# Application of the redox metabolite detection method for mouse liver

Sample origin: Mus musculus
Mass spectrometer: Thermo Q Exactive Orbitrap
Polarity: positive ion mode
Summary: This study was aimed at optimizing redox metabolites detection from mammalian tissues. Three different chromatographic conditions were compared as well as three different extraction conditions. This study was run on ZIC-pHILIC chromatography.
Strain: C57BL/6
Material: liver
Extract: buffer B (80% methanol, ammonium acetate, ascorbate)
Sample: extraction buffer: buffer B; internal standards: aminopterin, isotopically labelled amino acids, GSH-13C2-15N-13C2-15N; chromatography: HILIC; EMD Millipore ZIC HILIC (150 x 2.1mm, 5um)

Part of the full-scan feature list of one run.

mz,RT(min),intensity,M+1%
237.170,16.86,2.4e4,-
157.086,16.88,2.8e4,-
280.162,16.88,2.7e4,-
190.050,16.88,2.4e4,-
400.856,16.88,2.3e4,-
364.121,16.91,2.9e5,-
309.129,16.91,1.6e5,-
323.145,16.91,1.4e5,-
132.077,16.91,1.2e5,-
327.116,16.91,1.2e5,-
112.095,16.91,2.6e4,-
438.841,16.91,2.3e4,-
104.107,16.93,8.9e4,-
116.002,16.93,2.4e4,-
124.112,16.93,2.3e4,-
117.102,16.96,2.9e4,-
157.029,16.98,2.4e4,-
179.990,17.01,2.7e4,-
120.102,17.06,5.6e4,-
139.018,17.08,1.5e5,-
238.180,17.08,2.9e4,-
612.181,17.13,2.3e4,-
148.025,17.16,2.3e4,-
74.099,17.21,3.0e4,-
300.923,17.21,2.9e4,-
211.952,17.21,2.4e4,-
413.884,17.21,2.4e4,-
319.150,17.23,2.1e5,-
184.073,17.26,1.4e5,-
309.129,17.26,7.4e4,-
257.967,17.26,5.6e4,-
173.092,17.26,2.8e4,-
160.133,17.26,2.8e4,-
153.128,17.26,2.6e4,-
147.077,17.26,2.5e4,-
517.429,17.26,2.5e4,-
374.903,17.28,1.3e5,-
304.937,17.28,2.4e4,-
145.050,17.36,2.3e4,-
452.880,17.38,2.7e4,-
185.117,17.41,3.0e4,-
256.983,17.46,4.1e4,-
311.945,17.46,4.0e4,-
98.984,17.46,4.0e4,-
139.018,17.49,1.5e5,-
126.055,17.49,9.4e4,-
378.901,17.49,3.9e4,-
526.431,17.49,2.5e4,-
166.086,17.51,3.3e4,-
117.139,17.51,3.1e4,-
160.133,17.51,2.6e4,-
403.305,17.51,2.5e4,-
114.055,17.51,2.3e4,-
346.982,17.61,2.6e4,-
251.070,17.61,2.4e4,-
221.017,17.66,3.5e4,-
212.986,17.66,2.9e4,-
251.978,17.69,2.7e4,-
198.001,17.71,1.6e5,-
89.107,17.76,3.1e4,-
685.202,17.76,2.8e4,-
181.939,17.79,4.7e4,-
217.107,17.79,3.1e4,-
111.055,17.81,2.4e4,-
139.018,17.84,1.2e5,-
274.994,17.84,9.5e4,-
189.149,17.86,2.6e4,-
139.018,17.91,1.3e5,-
74.099,17.91,3.2e4,-
535.265,17.96,2.6e4,-
340.267,17.99,4.7e4,-
418.893,18.04,2.9e4,-
375.902,18.04,2.7e4,-
137.046,18.04,2.5e4,-
174.001,18.11,6.4e4,-
580.322,18.11,3.4e4,-
488.358,18.11,2.5e4,-
375.937,18.14,5.6e4,-
239.128,18.14,2.6e4,-
126.055,18.16,9.5e4,-
181.122,18.16,2.6e4,-
273.960,18.19,9.9e4,-
148.025,18.19,2.4e4,-
352.921,18.21,2.9e4,-
285.200,18.24,2.5e4,-
98.984,18.27,4.0e4,-
139.018,18.29,1.3e5,-
233.967,18.29,8.0e4,-
123.080,18.29,2.8e4,-
225.196,18.29,2.7e4,-
131.086,18.29,2.6e4,-
438.841,18.29,2.5e4,-
274.944,18.32,9.1e4,-
332.999,18.32,2.5e4,-
335.907,18.32,2.5e4,-
297.960,18.37,1.0e5,-
126.055,18.39,8.8e4,-
351.937,18.39,7.7e4,-
158.165,18.42,2.0e5,-
284.197,18.42,1.2e5,-
139.050,18.42,6.5e4,-
201.087,18.42,2.6e4,-
364.121,18.44,2.5e4,-
155.990,18.47,2.9e4,-
127.087,18.47,2.4e4,-
280.162,18.49,2.6e4,-
126.091,18.49,2.4e4,-
100.024,18.52,2.4e4,-
114.055,18.57,2.3e4,-
334.873,18.59,3.7e4,-
252.123,18.59,2.6e4,-
194.154,18.64,2.4e4,-
211.169,18.64,2.3e4,-
296.926,18.67,2.1e5,-
173.117,18.67,2.5e4,-
214.940,18.69,2.8e4,-
126.055,18.72,8.9e4,-
215.974,18.77,3.1e4,-
219.983,18.79,7.8e4,-
183.138,18.79,2.3e4,-
145.050,18.82,2.3e4,-
708.872,18.84,3.3e4,-
126.055,18.89,9.6e4,-
167.082,18.89,2.3e4,-
196.967,18.92,5.0e4,-
340.915,18.92,2.8e4,-
197.017,18.94,1.4e5,-
620.435,18.94,2.4e4,-
422.864,18.97,3.6e4,-
297.925,18.97,2.3e4,-
74.098,18.99,5.4e4,-
139.018,19.02,8.8e4,-
75.094,19.02,2.3e4,-
126.055,19.04,7.5e4,-
139.018,19.09,8.9e4,-
189.149,19.09,2.5e4,-
195.983,19.12,2.4e4,-
400.856,19.15,3.7e4,-
136.950,19.20,1.4e5,-
182.024,19.20,2.8e4,-
202.922,19.22,2.7e5,-
218.949,19.22,1.4e5,-
268.893,19.22,1.1e5,-
131.086,19.27,3.1e4,-
242.914,19.30,1.1e5,-
186.944,19.30,8.2e4,-
362.898,19.30,7.4e4,-
226.936,19.30,6.7e4,-
186.912,19.30,4.9e4,-
322.879,19.30,4.1e4,-
240.931,19.30,4.0e4,-
128.948,19.30,2.5e4,-
280.923,19.30,2.3e4,-
306.902,19.32,3.5e4,-
202.934,19.32,2.9e4,-
262.912,19.32,2.9e4,-
168.138,19.32,2.8e4,-
366.869,19.32,2.5e4,-
308.886,19.35,1.5e5,-
226.904,19.35,3.9e4,-
388.851,19.35,2.6e4,-
292.908,19.37,5.4e4,-
557.247,19.37,5.4e4,-
284.920,19.37,4.5e4,-
346.895,19.37,3.4e4,-
128.958,19.37,2.9e4,-
114.055,19.37,2.6e4,-
457.158,19.40,4.0e4,-
164.136,19.40,2.3e4,-
206.943,19.42,4.6e4,-
480.821,19.42,3.3e4,-
108.044,19.42,2.8e4,-
180.102,19.42,2.5e4,-
414.850,19.45,1.1e5,-
546.794,19.45,7.9e4,-
652.758,19.45,6.2e4,-
220.133,19.45,2.7e4,-
122.096,19.45,2.6e4,-
180.964,19.47,1.6e5,-
316.188,19.47,1.2e5,-
374.857,19.47,1.1e5,-
454.842,19.47,6.4e4,-
352.900,19.47,5.6e4,-
156.150,19.47,3.2e4,-
223.064,19.47,2.8e4,-
212.165,19.47,2.6e4,-
223.096,19.47,2.6e4,-
234.077,19.50,2.0e5,-
202.069,19.50,9.8e4,-
348.878,19.50,3.5e4,-
142.086,19.50,2.8e4,-
332.900,19.50,2.6e4,-
226.097,19.50,2.4e4,-
327.116,19.52,3.3e4,-
356.856,19.52,2.3e4,-
484.895,19.57,8.1e4,-
358.880,19.57,3.4e4,-
252.159,19.57,3.4e4,-
314.902,19.60,1.6e5,-
203.053,19.60,1.2e5,-
